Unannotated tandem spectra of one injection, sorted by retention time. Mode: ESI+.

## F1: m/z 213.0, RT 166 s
strong (>30%): 134.0 116.0 157.0 125.0 173.0 143.5 164.0 107.5 118.9 146.0

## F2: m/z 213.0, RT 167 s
strong (>30%): 134.0 139.0 107.0 143.0 192.0 143.5 117.0 143.0 135.5 126.0

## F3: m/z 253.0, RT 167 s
strong (>30%): 234.9 198.9 216.9 235.9
medium (5-30%): 180.9 253.0 236.9 203.9 144.4 219.9

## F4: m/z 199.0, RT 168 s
strong (>30%): 139.0 123.0 175.0 193.0 159.0 176.0 129.2 65.5 132.0 49.6

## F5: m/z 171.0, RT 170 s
strong (>30%): 153.0 134.9 116.9 143.0 125.0 103.0 120.9 98.5 54.9 98.0

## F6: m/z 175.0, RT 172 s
strong (>30%): 157.0 138.9 175.0 134.0 141.0 121.0 107.0 134.9
medium (5-30%): 127.9 140.0

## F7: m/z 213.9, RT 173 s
strong (>30%): 134.0 139.0 105.0 125.0
medium (5-30%): 107.0 107.0 136.9 116.0 173.0 134.5

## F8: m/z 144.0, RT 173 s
strong (>30%): 134.0 125.5 99.0 125.0 116.0
medium (5-30%): 107.0 132.0
weak (<5%): 133.2

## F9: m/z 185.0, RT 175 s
strong (>30%): 125.0 116.0 89.0 134.0 175.0 107.0
medium (5-30%): 107.7 112.2 143.0 125.5

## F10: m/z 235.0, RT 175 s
strong (>30%): 234.9 200.9 198.9 216.9 180.9 222.9 143.0 160.0 193.9
medium (5-30%): 125.0

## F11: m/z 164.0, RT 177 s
strong (>30%): 134.0 134.5 143.5 116.0 125.5 108.4 133.8 107.0 135.0 138.0

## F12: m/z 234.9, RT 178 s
strong (>30%): 198.9 216.9 218.9 235.0 157.0 154.0 143.0 109.7 186.9 149.0

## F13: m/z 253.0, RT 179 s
strong (>30%): 198.9 235.0 180.9 216.9 208.9 253.0
medium (5-30%): 199.9 75.6 236.9 121.0

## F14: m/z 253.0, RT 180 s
strong (>30%): 235.0 198.9 216.9 217.9 253.0
medium (5-30%): 199.9 204.9 144.7 122.0 198.4

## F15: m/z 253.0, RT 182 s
strong (>30%): 235.0 198.9 236.9 216.9
medium (5-30%): 252.9 173.3 175.0 183.9 208.9 129.4

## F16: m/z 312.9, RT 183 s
strong (>30%): 276.9 294.9 312.9 294.9
medium (5-30%): 258.9 64.6 290.9 295.9 196.9 88.9

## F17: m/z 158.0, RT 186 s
strong (>30%): 116.0 125.0 107.0 134.0 116.9 98.0 108.0 135.0 144.0 143.5

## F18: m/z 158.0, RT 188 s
strong (>30%): 135.0 134.0 89.0 134.9 95.5 153.9 99.0 143.0 107.0 107.0

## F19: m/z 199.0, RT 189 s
strong (>30%): 157.0 175.0 159.0 139.0 121.0 177.0 158.0 141.0 123.0 92.2

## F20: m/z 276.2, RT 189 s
strong (>30%): 234.9 120.1 216.9 259.1 153.0 175.1 182.5
medium (5-30%): 181.9 81.4 176.9

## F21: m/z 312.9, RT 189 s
strong (>30%): 276.9 294.9 258.9 312.9 313.0 60.4 286.9 295.9
medium (5-30%): 209.4 261.9

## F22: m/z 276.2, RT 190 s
strong (>30%): 235.0 198.9 134.9 232.1 236.0 186.1 237.0 103.1 120.1
medium (5-30%): 216.9

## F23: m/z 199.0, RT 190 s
strong (>30%): 157.0 139.0 175.0 141.0 177.0 122.9
medium (5-30%): 184.1 154.9 195.0 122.0

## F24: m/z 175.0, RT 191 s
strong (>30%): 139.0 175.0 125.0 134.9
medium (5-30%): 116.0 117.6 107.0 121.9 143.5 76.8

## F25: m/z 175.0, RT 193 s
strong (>30%): 139.0 157.0 175.0 173.0 134.9
medium (5-30%): 85.6 113.2 119.4 98.0 118.9

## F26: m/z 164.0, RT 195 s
strong (>30%): 134.0 125.0 89.0 98.0 125.2 107.0 127.9 136.0
medium (5-30%): 126.0 116.0

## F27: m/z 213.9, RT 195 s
strong (>30%): 134.0 143.0 157.0 169.0 149.1 89.0 143.5 175.0 125.5 116.0

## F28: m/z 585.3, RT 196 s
strong (>30%): 585.3 385.2
medium (5-30%): 467.2 232.9 300.1 385.3 229.1 406.3 368.2 439.2

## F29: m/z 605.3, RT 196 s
strong (>30%): 605.3 359.2 368.2 520.2 302.1 371.2 46.0 123.9 249.6 541.0

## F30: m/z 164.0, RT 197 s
strong (>30%): 143.0 116.0 125.0 135.0 98.0 120.9 107.0 89.0 134.0 144.0

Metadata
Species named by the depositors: Actinomyces
Acquired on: maXis
Project: ICBG Stuffs Upload
